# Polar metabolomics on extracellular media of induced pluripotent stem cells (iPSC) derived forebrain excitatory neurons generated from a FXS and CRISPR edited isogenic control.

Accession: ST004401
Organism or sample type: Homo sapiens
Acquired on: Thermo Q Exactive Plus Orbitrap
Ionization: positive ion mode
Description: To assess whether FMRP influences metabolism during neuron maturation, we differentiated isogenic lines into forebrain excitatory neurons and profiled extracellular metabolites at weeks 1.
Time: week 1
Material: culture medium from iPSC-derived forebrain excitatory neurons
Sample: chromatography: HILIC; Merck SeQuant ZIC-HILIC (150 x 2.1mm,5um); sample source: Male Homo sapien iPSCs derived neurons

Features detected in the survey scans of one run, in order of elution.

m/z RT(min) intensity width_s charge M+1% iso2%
179.154 5.28 7.3e4 22 - - -
160.097 5.28 6.7e4 17 - - -
178.109 5.28 6.1e4 20 - - -
209.103 5.28 5.0e4 13 - - -
265.112 5.28 4.9e4 16 - - -
152.057 5.28 4.7e4 22 - - -
176.093 5.28 4.7e4 19 - - -
155.154 5.30 3.2e5 6 - - -
224.114 5.30 3.0e5 7 - - -
220.118 5.30 3.0e5 6 - - -
202.180 5.30 2.5e5 42 - - -
172.097 5.30 2.0e5 29 - - -
97.992 5.30 2.0e5 29 - - -
241.154 5.30 1.7e5 26 - - -
152.071 5.30 1.6e5 19 - - -
203.121 5.30 1.6e5 9 - - -
128.082 5.30 1.5e5 34 - - -
157.989 5.30 1.4e5 6 - - -
154.097 5.30 1.4e5 27 - - -
220.133 5.30 1.3e5 30 - - -
138.103 5.30 1.2e5 23 - - -
70.066 5.30 1.2e5 30 - - -
119.086 5.30 1.1e5 22 - - -
240.142 5.30 9.8e4 20 - - -
158.986 5.30 9.7e4 20 - - -
279.093 5.30 9.3e4 19 - - -
383.217 5.30 9.1e4 22 - - -
119.049 5.30 9.1e4 22 - - -
87.092 5.30 8.9e4 27 - - -
155.081 5.30 8.8e4 16 - - -
163.112 5.30 8.6e4 17 - - -
141.102 5.30 7.7e4 16 - - -
97.040 5.30 6.9e4 22 - - -
115.050 5.30 6.8e4 19 - - -
89.071 5.30 6.6e4 23 - - -
105.066 5.30 6.6e4 13 - - -
162.112 5.30 6.3e4 19 - - -
154.123 5.30 6.1e4 23 - - -
135.067 5.30 6.1e4 19 - - -
166.123 5.30 5.8e4 12 - - -
